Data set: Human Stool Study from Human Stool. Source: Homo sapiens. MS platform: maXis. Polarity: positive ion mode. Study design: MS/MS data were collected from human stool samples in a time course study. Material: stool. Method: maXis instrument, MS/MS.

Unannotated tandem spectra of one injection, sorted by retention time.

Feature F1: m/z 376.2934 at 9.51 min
107.052; 9 | 109.068; 6 | 123.047; 100 | 124.051; 11 |
133.067; 7 | 137.064; 6 | 145.069; 7 | 147.087; 12 |
147.122; 5 | 149.063; 26 | 150.066; 7 | 159.085; 6 |
163.079; 35 | 164.080; 6 | 303.204; 19 | 338.263; 6 |
374.278; 6 | 376.295; 47

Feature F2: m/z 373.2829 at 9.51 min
95.089; 13 | 97.068; 38 | 107.084; 12 | 109.068; 23 |
123.047; 100 | 123.083; 13 | 131.087; 13 | 147.118; 12 |
149.063; 18 | 159.118; 19 | 163.078; 25 | 173.134; 13 |
175.118; 15 | 177.128; 13 | 187.152; 15 | 303.200; 21 |
355.269; 13 | 373.281; 24

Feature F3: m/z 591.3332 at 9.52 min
109.104; 8 | 150.102; 5 | 155.076; 7 | 168.106; 11 |
180.105; 44 | 181.109; 17 | 273.228; 7 | 293.191; 7 |
293.215; 12 | 299.147; 100 | 300.147; 12 | 301.161; 13 |
303.172; 6 | 308.134; 12 | 317.214; 7 | 335.269; 7 |
345.198; 7 | 589.409; 6

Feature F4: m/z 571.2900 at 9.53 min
112.080; 31 | 166.090; 30 | 192.106; 49 | 201.059; 35 |
225.058; 20 | 251.075; 14 | 255.072; 19 | 310.152; 36 |
336.167; 27 | 337.172; 14 | 338.145; 42 | 339.150; 18 |
373.114; 48 | 401.113; 33 | 458.207; 35 | 459.215; 15 |
486.203; 100 | 487.208; 40

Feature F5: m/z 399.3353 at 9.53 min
95.088; 10 | 107.092; 8 | 109.101; 14 | 119.089; 7 |
121.105; 10 | 137.063; 100 | 138.066; 8 | 145.104; 7 |
147.123; 8 | 149.100; 74 | 149.135; 9 | 151.078; 13 |
161.100; 10 | 163.080; 18 | 173.136; 9 | 177.094; 51 |
189.129; 9 | 191.110; 25

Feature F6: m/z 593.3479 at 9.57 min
180.106; 42 | 181.108; 5 | 299.145; 8 | 301.162; 100 |
302.164; 22 | 303.168; 4 | 305.195; 4

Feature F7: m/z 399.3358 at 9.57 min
109.108; 9 | 121.104; 13 | 123.119; 8 | 137.064; 100 |
137.138; 10 | 138.066; 10 | 145.106; 15 | 147.119; 8 |
149.100; 34 | 149.136; 10 | 151.077; 17 | 161.137; 9 |
163.080; 19 | 177.095; 36 | 187.157; 10 | 189.165; 9 |
191.113; 14 | 215.188; 9

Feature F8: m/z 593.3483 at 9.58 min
180.106; 41 | 181.109; 6 | 299.146; 5 | 301.162; 100 |
302.165; 22

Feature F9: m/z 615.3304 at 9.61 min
140.071; 17 | 141.056; 8 | 148.079; 31 | 202.089; 100 |
203.093; 16 | 293.215; 10 | 311.141; 16 | 315.173; 96 |
316.178; 29 | 323.145; 16 | 327.175; 42 | 344.240; 9 |
345.245; 14 | 346.245; 10 | 353.255; 9 | 564.284; 9 |
613.397; 10 | 615.328; 19

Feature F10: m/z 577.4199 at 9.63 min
125.097; 7 | 135.121; 7 | 157.102; 5 | 206.055; 5 |
232.138; 5 | 256.130; 5 | 264.164; 5 | 267.125; 7 |
285.128; 5 | 293.274; 6 | 323.269; 5 | 404.275; 5 |
449.228; 6 | 561.326; 5 | 574.404; 5 | 575.355; 7 |
575.404; 11 | 577.421; 100

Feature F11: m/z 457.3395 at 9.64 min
119.091; 25 | 123.120; 20 | 133.104; 40 | 135.119; 30 |
147.119; 38 | 149.099; 73 | 150.104; 26 | 159.118; 31 |
161.135; 19 | 165.097; 62 | 173.137; 21 | 189.166; 30 |
203.184; 38 | 205.161; 26 | 215.181; 22 | 261.190; 20 |
455.313; 34 | 457.343; 100

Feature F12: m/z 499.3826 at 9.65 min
91.059; 8 | 101.066; 7 | 105.074; 7 | 135.030; 7 |
149.098; 10 | 150.109; 8 | 165.093; 10 | 190.161; 7 |
203.183; 14 | 217.122; 12 | 225.114; 7 | 295.136; 8 |
319.233; 8 | 327.189; 8 | 347.260; 10 | 481.267; 8 |
497.355; 27 | 499.387; 100

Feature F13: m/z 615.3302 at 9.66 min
148.077; 16 | 173.104; 6 | 180.105; 9 | 202.087; 90 |
203.092; 8 | 203.143; 6 | 293.217; 14 | 311.145; 19 |
313.163; 8 | 315.175; 100 | 316.178; 20 | 320.263; 6 |
321.250; 10 | 327.174; 25 | 328.176; 15 | 343.232; 10 |
613.381; 7 | 615.330; 20

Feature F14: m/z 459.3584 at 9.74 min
109.104; 3 | 121.104; 6 | 133.106; 4 | 149.100; 100 |
150.102; 14 | 161.135; 5 | 165.093; 16 | 166.096; 4 |
187.151; 3 | 189.168; 3 | 457.334; 3

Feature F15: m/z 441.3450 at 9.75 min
95.085; 12 | 107.088; 16 | 109.104; 25 | 121.103; 24 |
133.105; 25 | 147.119; 14 | 149.100; 100 | 149.136; 15 |
150.100; 12 | 155.072; 25 | 161.136; 20 | 165.094; 44 |
167.098; 13 | 173.101; 13 | 177.094; 13 | 177.130; 29 |
277.222; 20 | 441.348; 17

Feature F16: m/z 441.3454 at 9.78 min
107.088; 12 | 123.083; 18 | 129.829; 12 | 135.117; 13 |
145.106; 15 | 148.132; 12 | 149.099; 63 | 150.103; 13 |
165.094; 100 | 166.096; 18 | 173.136; 19 | 175.154; 17 |
187.163; 20 | 189.133; 22 | 203.177; 14 | 205.127; 35 |
225.096; 14 | 441.339; 13

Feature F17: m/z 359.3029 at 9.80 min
95.088; 33 | 107.088; 61 | 109.104; 48 | 119.088; 21 |
121.104; 67 | 133.104; 30 | 135.120; 100 | 147.120; 25 |
149.135; 94 | 161.136; 26 | 163.151; 45 | 177.131; 22 |
177.166; 24 | 189.167; 23 | 195.142; 38 | 203.183; 21 |
249.189; 28 | 359.302; 52

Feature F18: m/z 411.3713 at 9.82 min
109.106; 6 | 113.981; 5 | 123.046; 10 | 133.068; 7 |
137.060; 8 | 149.099; 100 | 150.103; 19 | 151.075; 16 |
155.076; 10 | 157.107; 6 | 175.116; 5 | 203.149; 6 |
210.135; 5 | 213.169; 6 | 221.157; 9 | 271.206; 6 |
273.189; 6 | 355.307; 7

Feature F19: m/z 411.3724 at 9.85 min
95.089; 8 | 99.045; 5 | 109.105; 6 | 119.089; 4 |
121.072; 4 | 123.080; 5 | 123.120; 12 | 133.102; 5 |
149.099; 100 | 150.105; 10 | 151.078; 31 | 151.106; 6 |
155.074; 6 | 175.152; 5 | 177.096; 7 | 191.110; 7 |
201.174; 7 | 221.077; 5

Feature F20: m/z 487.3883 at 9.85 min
121.111; 3 | 131.085; 4 | 133.104; 5 | 147.118; 7 |
149.099; 4 | 173.147; 4 | 175.162; 6 | 189.166; 4 |
191.118; 3 | 274.706; 4 | 295.683; 3 | 321.290; 6 |
467.356; 4 | 468.383; 4 | 485.373; 23 | 485.447; 6 |
485.800; 3 | 487.387; 100

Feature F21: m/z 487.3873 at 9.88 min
133.109; 6 | 147.891; 4 | 165.095; 8 | 168.108; 5 |
187.157; 4 | 189.165; 7 | 203.188; 4 | 215.191; 5 |
249.047; 4 | 286.166; 3 | 318.977; 4 | 351.185; 5 |
386.272; 4 | 422.837; 4 | 430.342; 6 | 485.373; 19 |
485.810; 6 | 487.390; 100

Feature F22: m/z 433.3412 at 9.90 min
137.064; 13 | 145.104; 14 | 147.120; 23 | 149.099; 10 |
157.104; 9 | 159.119; 9 | 161.136; 38 | 173.139; 13 |
177.094; 21 | 191.109; 16 | 253.200; 72 | 254.204; 15 |
255.217; 12 | 271.211; 100 | 272.215; 27 | 273.227; 16 |
289.223; 36 | 290.226; 13

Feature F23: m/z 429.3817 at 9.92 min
105.073; 5 | 119.087; 6 | 133.102; 10 | 145.103; 7 |
147.123; 14 | 149.098; 100 | 150.102; 9 | 151.082; 9 |
161.137; 27 | 165.091; 9 | 171.116; 6 | 251.189; 7 |
253.201; 18 | 257.149; 5 | 269.197; 6 | 271.212; 28 |
287.209; 8 | 289.221; 22

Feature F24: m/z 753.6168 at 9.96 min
135.120; 8 | 149.135; 14 | 163.151; 10 | 177.167; 8 |
181.125; 5 | 195.141; 12 | 209.158; 9 | 223.173; 5 |
231.214; 4 | 235.173; 4 | 245.229; 5 | 249.189; 9 |
263.205; 9 | 323.279; 14 | 341.290; 18 | 342.293; 5 |
359.302; 100 | 360.304; 29

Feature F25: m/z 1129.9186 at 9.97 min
149.135; 3 | 195.141; 3 | 323.279; 5 | 341.291; 13 |
342.294; 3 | 359.303; 100 | 360.305; 26

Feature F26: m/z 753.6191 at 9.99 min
135.119; 8 | 149.135; 13 | 163.151; 9 | 177.167; 7 |
181.126; 4 | 195.142; 10 | 203.183; 4 | 209.157; 7 |
223.174; 4 | 235.174; 4 | 245.230; 5 | 249.189; 8 |
263.205; 8 | 323.280; 11 | 341.290; 19 | 342.293; 4 |
359.303; 100 | 360.305; 23

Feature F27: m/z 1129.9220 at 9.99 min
149.135; 4 | 163.151; 3 | 169.125; 3 | 195.141; 4 |
209.158; 3 | 223.173; 3 | 249.189; 3 | 263.205; 3 |
323.279; 6 | 341.291; 15 | 342.294; 4 | 359.304; 100 |
360.305; 28 | 361.308; 4

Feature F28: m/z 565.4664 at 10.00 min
107.088; 12 | 121.103; 21 | 135.119; 43 | 137.136; 11 |
149.135; 29 | 163.151; 30 | 177.167; 16 | 181.123; 16 |
189.166; 11 | 195.142; 40 | 203.182; 17 | 209.156; 20 |
249.189; 18 | 263.205; 27 | 323.281; 21 | 341.291; 26 |
359.302; 100 | 360.305; 21

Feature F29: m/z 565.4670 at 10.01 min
107.088; 17 | 135.121; 26 | 149.136; 42 | 163.151; 37 |
169.125; 11 | 177.131; 13 | 177.167; 17 | 189.168; 12 |
195.142; 22 | 209.157; 13 | 223.172; 13 | 231.215; 13 |
249.189; 15 | 263.206; 20 | 323.280; 23 | 341.290; 19 |
359.302; 100 | 360.306; 32

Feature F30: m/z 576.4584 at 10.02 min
109.104; 9 | 149.025; 7 | 149.134; 12 | 151.114; 6 |
151.152; 6 | 163.115; 6 | 163.151; 9 | 177.168; 7 |
195.142; 11 | 203.147; 7 | 205.090; 8 | 301.148; 100 |
302.148; 13 | 323.280; 14 | 341.296; 9 | 359.302; 23 |
360.307; 9 | 399.293; 21

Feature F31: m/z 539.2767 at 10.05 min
105.069; 2 | 117.089; 2 | 137.140; 2 | 155.071; 2 |
185.134; 2 | 187.063; 3 | 228.232; 2 | 301.142; 2 |
411.365; 4 | 463.356; 2 | 466.241; 2 | 480.261; 10 |
480.388; 2 | 481.267; 3 | 482.276; 2 | 524.250; 2 |
537.372; 2 | 539.278; 100

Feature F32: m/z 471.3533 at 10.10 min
121.104; 14 | 133.104; 10 | 165.092; 16 | 177.075; 9 |
187.152; 13 | 197.136; 11 | 215.145; 10 | 215.190; 14 |
245.197; 10 | 247.174; 13 | 249.163; 13 | 271.208; 9 |
321.279; 23 | 407.333; 11 | 411.206; 9 | 437.303; 9 |
469.337; 15 | 471.354; 100

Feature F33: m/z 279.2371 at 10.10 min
121.032; 11 | 149.026; 100 | 150.030; 11

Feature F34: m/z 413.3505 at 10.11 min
95.088; 4 | 123.125; 7 | 145.104; 4 | 149.099; 25 |
150.106; 5 | 151.078; 100 | 152.082; 8 | 165.096; 14 |
176.084; 5 | 177.093; 7 | 189.130; 5 | 191.111; 49 |
192.115; 5 | 196.088; 5 | 203.112; 4 | 205.123; 11 |
273.226; 4 | 411.262; 4

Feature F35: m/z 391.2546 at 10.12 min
93.076; 27 | 105.070; 21 | 108.046; 15 | 123.047; 23 |
137.066; 15 | 139.102; 15 | 145.107; 22 | 149.031; 15 |
155.070; 19 | 165.095; 22 | 175.152; 18 | 178.142; 15 |
183.079; 14 | 202.186; 16 | 231.067; 15 | 281.060; 15 |
331.230; 24 | 391.255; 100

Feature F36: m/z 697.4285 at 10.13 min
121.102; 2 | 149.137; 3 | 173.143; 2 | 203.182; 3 |
231.205; 2 | 247.242; 4 | 257.171; 2 | 285.262; 3 |
291.239; 2 | 327.237; 7 | 357.243; 3 | 361.278; 11 |
362.283; 3 | 391.254; 5 | 392.261; 2 | 639.421; 3 |
640.421; 3 | 697.430; 100

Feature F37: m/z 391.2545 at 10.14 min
107.088; 16 | 121.103; 13 | 122.115; 11 | 123.044; 11 |
147.084; 11 | 151.079; 11 | 165.086; 10 | 169.102; 11 |
171.127; 12 | 181.037; 11 | 191.113; 17 | 207.077; 18 |
284.165; 13 | 327.288; 13 | 331.234; 22 | 353.216; 12 |
389.252; 16 | 391.255; 100

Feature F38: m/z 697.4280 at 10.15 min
91.058; 3 | 114.095; 3 | 135.119; 3 | 149.135; 3 |
161.136; 2 | 175.149; 2 | 201.168; 2 | 303.271; 4 |
327.237; 13 | 328.239; 3 | 331.229; 3 | 333.254; 3 |
351.243; 3 | 357.248; 3 | 361.280; 4 | 391.252; 12 |
639.425; 6 | 697.430; 100

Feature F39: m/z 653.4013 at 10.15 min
112.053; 2 | 173.130; 2 | 213.083; 3 | 301.137; 2 |
317.208; 2 | 319.232; 4 | 327.235; 2 | 341.220; 3 |
345.252; 2 | 351.254; 3 | 357.254; 2 | 375.256; 2 |
433.273; 2 | 451.287; 2 | 595.398; 5 | 596.396; 2 |
651.409; 2 | 653.401; 100

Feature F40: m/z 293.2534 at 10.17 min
95.051; 45 | 95.087; 11 | 105.072; 8 | 109.106; 9 |
113.063; 100 | 114.065; 12 | 115.965; 11 | 119.086; 9 |
123.122; 14 | 142.039; 6 | 145.104; 8 | 159.118; 9 |
161.136; 9 | 177.168; 6 | 187.149; 8 | 203.186; 7 |
278.256; 6 | 293.253; 7

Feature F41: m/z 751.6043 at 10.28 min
135.120; 10 | 147.119; 5 | 149.136; 9 | 161.136; 8 |
175.152; 7 | 195.140; 8 | 209.158; 6 | 249.190; 5 |
321.266; 8 | 339.275; 31 | 340.279; 11 | 341.290; 6 |
357.287; 100 | 358.289; 29 | 359.301; 29 | 360.303; 5 |
375.296; 28 | 376.301; 6

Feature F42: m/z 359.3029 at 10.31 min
95.088; 36 | 105.072; 25 | 107.052; 25 | 107.088; 59 |
109.104; 48 | 121.105; 63 | 135.120; 100 | 145.105; 23 |
147.120; 36 | 149.136; 83 | 163.113; 23 | 163.150; 47 |
175.148; 20 | 177.130; 23 | 189.168; 23 | 195.142; 51 |
235.178; 20 | 359.302; 26

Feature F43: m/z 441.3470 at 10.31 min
135.121; 3 | 137.101; 10 | 140.071; 15 | 151.079; 3 |
165.094; 100 | 166.099; 16 | 187.007; 3 | 189.130; 4 |
199.028; 5 | 205.128; 5 | 217.160; 3

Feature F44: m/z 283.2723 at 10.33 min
93.072; 32 | 95.088; 43 | 97.067; 26 | 97.103; 27 |
107.088; 100 | 109.104; 41 | 111.083; 37 | 121.104; 83 |
125.098; 21 | 135.120; 92 | 139.115; 34 | 149.136; 77 |
153.132; 30 | 163.151; 48 | 177.168; 31 | 181.163; 19 |
191.183; 19 | 247.247; 21

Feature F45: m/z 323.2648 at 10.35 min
93.075; 33 | 97.105; 29 | 107.089; 45 | 109.106; 32 |
121.106; 66 | 123.122; 33 | 135.120; 100 | 139.115; 49 |
145.104; 34 | 149.135; 69 | 153.131; 57 | 163.152; 63 |
167.145; 40 | 177.169; 38 | 191.180; 28 | 247.250; 92 |
248.251; 29 | 265.259; 35

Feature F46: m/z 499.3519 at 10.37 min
138.101; 2 | 159.119; 2 | 165.097; 2 | 186.064; 2 |
187.080; 3 | 197.190; 2 | 205.165; 2 | 227.111; 2 |
317.254; 3 | 335.263; 33 | 336.267; 6 | 480.327; 4 |
481.341; 31 | 481.440; 2 | 482.343; 10 | 483.349; 2 |
497.354; 4 | 499.351; 100

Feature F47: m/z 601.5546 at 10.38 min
135.120; 14 | 139.115; 15 | 149.136; 14 | 153.131; 16 |
163.152; 16 | 167.147; 14 | 177.167; 14 | 181.163; 13 |
185.158; 10 | 195.178; 10 | 199.174; 9 | 209.195; 11 |
247.248; 60 | 248.251; 11 | 265.259; 81 | 266.262; 17 |
283.270; 100 | 284.273; 18

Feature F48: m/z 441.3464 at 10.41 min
109.104; 13 | 121.102; 9 | 137.098; 10 | 140.072; 39 |
141.074; 9 | 149.099; 14 | 165.094; 100 | 166.098; 8 |
170.999; 11 | 187.006; 16 | 191.179; 10 | 199.003; 10 |
203.029; 14 | 203.220; 10 | 205.126; 13 | 271.087; 9 |
339.225; 13 | 347.173; 9

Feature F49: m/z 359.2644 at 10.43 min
98.978; 31 | 107.089; 25 | 109.105; 24 | 131.084; 18 |
133.067; 22 | 133.105; 16 | 135.120; 21 | 147.119; 16 |
149.104; 22 | 163.147; 32 | 167.105; 17 | 173.136; 23 |
177.169; 21 | 191.179; 18 | 227.099; 22 | 229.191; 22 |
301.252; 18 | 359.260; 100

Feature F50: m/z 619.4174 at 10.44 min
123.121; 2 | 283.275; 2 | 284.291; 2 | 298.282; 2 |
301.162; 2 | 309.212; 2 | 319.230; 10 | 320.240; 2 |
323.263; 17 | 327.232; 3 | 328.237; 1 | 345.163; 2 |
357.235; 2 | 540.021; 2 | 561.407; 10 | 562.414; 3 |
617.448; 3 | 619.418; 100

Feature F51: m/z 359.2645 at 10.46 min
95.088; 8 | 98.977; 9 | 119.087; 14 | 121.103; 9 |
123.048; 8 | 133.106; 15 | 135.121; 17 | 137.098; 9 |
147.118; 16 | 149.135; 10 | 161.139; 13 | 163.150; 11 |
165.096; 19 | 199.067; 10 | 315.202; 10 | 333.217; 13 |
339.225; 15 | 359.261; 100

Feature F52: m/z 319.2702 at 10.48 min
91.056; 6 | 95.052; 33 | 95.088; 7 | 105.073; 9 |
113.062; 100 | 114.065; 7 | 119.088; 8 | 121.105; 11 |
131.088; 13 | 133.104; 9 | 135.119; 7 | 143.088; 6 |
145.104; 13 | 147.118; 7 | 149.135; 6 | 157.104; 6 |
161.136; 8 | 165.094; 21

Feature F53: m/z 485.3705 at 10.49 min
105.068; 3 | 109.104; 3 | 145.103; 3 | 171.119; 3 |
186.068; 4 | 187.080; 3 | 189.170; 3 | 197.121; 3 |
201.176; 2 | 297.260; 4 | 318.129; 3 | 321.282; 12 |
322.285; 6 | 327.244; 3 | 339.228; 3 | 357.236; 4 |
483.358; 5 | 485.370; 100

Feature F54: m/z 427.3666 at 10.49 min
109.104; 6 | 111.083; 6 | 137.098; 7 | 147.119; 3 |
149.100; 7 | 151.078; 7 | 163.078; 3 | 165.094; 100 |
166.098; 11 | 177.165; 3 | 205.126; 7

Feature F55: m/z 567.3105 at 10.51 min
137.100; 1 | 245.236; 1 | 449.285; 1 | 479.251; 1 |
480.259; 1 | 494.275; 1 | 507.283; 1 | 508.295; 5 |
509.295; 2 | 510.288; 1 | 538.269; 1 | 539.273; 1 |
549.300; 1 | 550.308; 1 | 552.284; 1 | 565.350; 1 |
567.310; 100

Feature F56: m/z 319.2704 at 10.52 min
95.052; 21 | 105.073; 19 | 113.063; 100 | 119.089; 14 |
121.104; 19 | 129.074; 9 | 131.090; 25 | 133.105; 15 |
135.122; 16 | 143.088; 9 | 145.103; 18 | 147.120; 15 |
159.120; 19 | 165.095; 16 | 171.121; 9 | 173.135; 11 |
175.149; 10 | 185.137; 9

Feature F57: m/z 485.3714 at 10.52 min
70.999; 1 | 119.090; 1 | 123.089; 1 | 127.080; 1 |
165.098; 1 | 187.075; 2 | 221.147; 1 | 227.109; 2 |
265.212; 2 | 321.171; 1 | 321.284; 18 | 322.288; 5 |
323.282; 2 | 337.212; 1 | 355.301; 1 | 467.313; 1 |
483.361; 2 | 485.372; 100

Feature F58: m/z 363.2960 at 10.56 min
98.977; 12 | 111.108; 12 | 121.104; 11 | 130.073; 11 |
145.066; 12 | 145.103; 17 | 152.116; 11 | 159.027; 11 |
160.125; 31 | 161.099; 12 | 164.114; 11 | 166.007; 14 |
181.130; 12 | 236.226; 12 | 321.219; 29 | 346.314; 12 |
347.309; 11 | 363.294; 100

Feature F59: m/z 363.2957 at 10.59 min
112.079; 14 | 129.085; 13 | 142.991; 11 | 156.094; 11 |
160.121; 13 | 163.029; 12 | 178.129; 11 | 190.126; 11 |
196.144; 11 | 209.070; 11 | 211.072; 11 | 218.087; 12 |
223.203; 13 | 247.249; 12 | 268.182; 11 | 321.212; 29 |
361.231; 18 | 363.297; 100

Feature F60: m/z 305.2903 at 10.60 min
105.071; 28 | 107.089; 18 | 109.105; 17 | 119.086; 24 |
131.087; 28 | 133.103; 35 | 135.121; 29 | 145.105; 35 |
157.105; 31 | 159.119; 64 | 161.135; 20 | 177.168; 23 |
187.153; 20 | 189.167; 19 | 201.168; 100 | 202.169; 41 |
269.229; 19 | 287.244; 51
